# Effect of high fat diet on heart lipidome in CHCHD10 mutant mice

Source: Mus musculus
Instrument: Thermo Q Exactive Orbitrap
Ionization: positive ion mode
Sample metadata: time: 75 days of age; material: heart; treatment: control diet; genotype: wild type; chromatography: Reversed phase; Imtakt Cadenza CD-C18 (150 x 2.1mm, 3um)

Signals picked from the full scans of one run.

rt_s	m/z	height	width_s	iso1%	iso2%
1488	1059.913	3.6e5	16	-	-
1488	535.508	3.1e5	8	-	-
1489	834.789	3.9e6	11	60	17
1489	1000.925	3.0e6	12	72	-
1489	673.591	1.5e6	7	52	15
1489	994.874	1.4e6	22	74	-
1489	951.776	1.3e6	13	73	-
1489	631.565	1.2e6	10	52	-
1489	905.758	8.2e5	27	-	-
1489	839.746	4.7e5	10	62	-
1490	1014.939	4.0e6	12	72	27
1490	968.861	2.4e6	19	68	-
1490	988.868	2.2e6	12	79	-
1490	961.817	2.0e6	17	33	-
1490	1020.780	6.7e5	8	52	-
1490	890.852	6.2e5	8	84	-
1490	869.794	4.3e5	13	-	-
1492	974.909	4.0e6	11	70	36
1492	946.874	2.8e6	21	62	-
1492	905.928	9.1e5	10	-	-
1492	1040.957	8.5e5	21	74	-
1492	994.763	7.9e5	11	71	-
1492	843.777	5.5e5	10	62	-
1492	782.757	4.5e5	5	-	-
1492	1075.895	3.1e5	6	-	-
1493	605.550	3.2e6	10	41	11
1493	962.908	2.7e6	11	61	28
1493	925.760	2.2e6	11	61	23
1493	948.891	2.2e6	10	55	18
1493	1032.892	1.9e6	22	-	-
1493	579.535	1.2e6	11	33	-
1493	941.792	9.0e5	11	71	-
1493	899.745	8.3e5	10	55	25
1493	921.865	7.4e5	18	83	-
1493	930.769	6.2e5	11	91	-
1493	1058.906	4.8e5	19	-	-
1493	537.524	4.8e5	10	-	-
1494	883.771	4.3e6	11	58	19
1494	962.852	2.9e6	14	90	-
1494	857.756	1.1e6	13	50	-
1494	915.776	7.0e5	25	-	-
1494	1026.938	5.6e5	27	-	-
1494	953.782	4.3e5	12	-	-
1494	1042.909	3.8e5	11	-	-
1494	895.805	3.4e5	23	-	-
1495	936.891	7.0e5	10	49	-
1495	717.636	6.5e5	11	-	-
1495	1058.997	5.1e5	7	-	-
1496	912.835	5.3e6	16	60	-
1496	968.749	3.9e5	10	-	-
1496	1102.913	3.6e5	11	87	-
1498	704.633	7.0e5	10	-	-
1499	1008.892	5.4e6	16	70	-
1499	383.367	9.3e5	10	28	-
1499	1040.898	4.4e5	15	-	-
1499	1013.849	4.2e5	11	-	-
1499	848.806	3.6e5	11	51	-
1499	1060.002	3.5e5	8	-	-
1500	938.851	4.7e6	19	-	-
1500	1014.883	5.4e5	19	92	-
1500	1066.971	4.2e5	15	64	-
1500	735.063	3.3e5	147	-	-
1500	1052.952	3.2e5	17	-	-
1501	970.878	3.0e6	15	62	-
1501	671.573	2.7e6	7	54	11
1501	1034.908	1.5e6	24	77	-
1501	987.832	9.6e5	13	33	-
1501	917.791	5.9e5	15	54	-
1501	705.637	4.0e5	10	33	-
1501	687.546	3.9e5	6	38	-
1501	1017.946	3.4e5	18	-	-
1504	892.832	3.0e6	12	60	-
1504	697.587	3.1e5	11	-	-
1505	693.637	7.7e5	10	30	-
1505	867.820	7.5e5	16	-	-
1505	1060.922	4.0e5	22	-	-
1506	1090.915	9.0e5	8	77	39
1506	718.649	7.9e5	8	58	-
1506	338.342	5.9e5	128	-	-
1506	1020.891	5.4e5	18	82	-
1507	834.600	3.2e6	6	50	-
1507	792.553	2.9e6	6	49	-
1507	810.600	2.6e6	5	53	27
1507	812.654	2.6e6	6	51	-
1507	786.600	2.0e6	5	52	-
1507	768.553	1.8e6	5	51	-
1507	760.584	1.8e6	6	47	20
1507	788.615	1.8e6	5	46	-
1507	836.614	1.5e6	5	46	29
1507	806.568	1.4e6	6	53	-
1507	795.629	9.8e5	6	69	27
1507	776.558	9.6e5	7	40	-
1507	893.792	8.0e5	11	69	-
1507	782.569	7.7e5	6	44	-
1507	748.526	5.8e5	7	40	-
1507	734.569	5.0e5	6	-	-
1507	758.569	5.0e5	7	-	-
1507	790.536	4.5e5	10	48	-
1507	784.583	4.0e5	6	-	-
1507	787.667	3.8e5	7	-	-
1507	774.543	3.2e5	6	-	-
1507	550.629	3.1e5	164	-	-
1509	867.777	2.2e6	10	60	17
1509	589.555	2.2e6	10	46	-
1509	845.794	8.9e5	10	58	18
1509	946.916	5.5e5	8	93	-
1510	563.539	3.6e6	8	36	-
1510	963.833	2.5e6	11	26	-
1510	841.761	1.4e6	8	59	16
1510	1042.972	1.0e6	11	70	34
1510	989.848	8.4e5	10	-	-
1510	995.838	7.0e5	10	77	-
1510	1022.904	6.8e5	15	61	-
1510	591.571	6.5e5	11	-	-
1510	979.808	6.0e5	10	56	32
1510	819.777	6.0e5	7	74	-
1510	920.899	5.4e5	7	51	-
1510	918.885	4.3e5	8	60	-
1510	871.807	3.9e5	11	72	-
1511	937.817	3.8e6	10	48	-
1511	1016.957	1.6e6	10	71	33
1511	537.523	1.4e6	7	41	-
1511	1016.899	1.4e6	8	82	-
1511	1002.941	1.2e6	8	66	27
1511	996.892	1.1e6	18	67	-
1511	1028.956	8.5e5	11	71	-
1511	633.581	5.0e5	8	41	-
1511	565.553	4.7e5	12	55	-
1511	1022.799	3.1e5	7	74	-
1512	914.852	2.7e6	18	-	-
1512	810.790	1.5e6	8	59	15
1512	976.924	7.2e5	10	50	26
1512	953.792	5.8e5	8	94	37
1512	526.432	3.1e5	148	-	-
1512	1068.985	3.1e5	13	74	-
1513	911.802	2.2e6	8	51	16
1513	969.823	9.8e5	8	73	-
1513	990.939	9.1e5	8	66	21
1513	818.796	4.1e5	10	-	-
1513	927.776	3.6e5	8	61	-
1513	607.566	3.0e5	8	-	-
1515	939.857	3.1e6	24	-	-
1515	885.787	6.7e5	9	60	20
1515	943.807	5.3e5	28	90	-
1515	661.952	4.9e5	167	-	-
1515	949.897	4.1e5	12	-	-
1515	618.513	3.4e5	152	-	-
1516	940.867	3.4e6	16	63	-
1516	1010.909	3.2e6	16	64	-
1516	915.856	1.7e6	17	-	-
1516	1036.923	1.5e6	13	70	-
1516	737.058	7.5e5	170	-	-
1516	663.949	5.1e5	150	120	-
1516	919.807	3.6e5	16	43	-
1517	1127.061	2.3e6	9	97	47
1517	515.426	3.8e5	141	-	-
1517	664.946	3.2e5	144	-	-
1518	966.882	3.5e6	16	65	-
1518	999.911	5.8e5	15	-	-
1518	971.836	4.7e5	16	53	-
1519	946.878	4.4e6	12	67	25
1519	972.894	3.1e6	12	68	-
1519	945.822	4.1e5	15	63	-
1519	850.822	3.1e5	11	61	-
1522	675.677	2.3e6	7	49	13
1522	920.863	1.9e6	12	69	-
1522	894.847	7.3e5	16	68	35
1523	668.634	1.1e6	6	41	12
1523	680.633	1.0e6	7	46	13
1523	1026.993	6.9e5	7	82	38
1523	673.589	5.2e5	7	44	-
1524	942.884	3.2e6	12	69	-
1524	947.839	4.6e5	13	46	-
1524	858.827	4.4e5	10	65	-
1524	1062.937	3.0e5	21	-	-
1526	916.869	5.5e6	10	64	22
1526	1012.924	1.8e6	16	79	-
1526	632.529	5.4e5	172	-	-
1526	1024.924	5.0e5	12	-	-
1526	832.811	4.5e5	10	58	19
1526	750.559	4.3e5	169	-	-
1527	864.837	6.1e6	9	63	21
1527	890.853	5.6e6	10	66	23
1527	1018.917	2.6e6	9	77	-
1527	591.571	1.6e6	9	50	-
1527	991.865	8.5e5	11	-	-
1527	921.824	8.3e5	10	59	-
1527	619.602	5.5e5	10	50	-
1527	617.587	4.3e5	10	46	-
1527	847.812	3.9e5	6	65	-
1527	1071.001	3.6e5	9	84	36
1527	948.932	3.5e5	7	81	-
1527	1023.870	3.2e5	10	62	-
1528	869.793	1.3e6	9	64	18
1528	895.808	9.0e5	11	59	-
1528	1044.988	4.6e5	10	68	-
1528	1030.972	3.5e5	15	65	32
1529	992.903	3.2e6	10	79	53
1529	838.822	1.7e6	9	56	19
1529	565.555	1.2e6	9	42	-
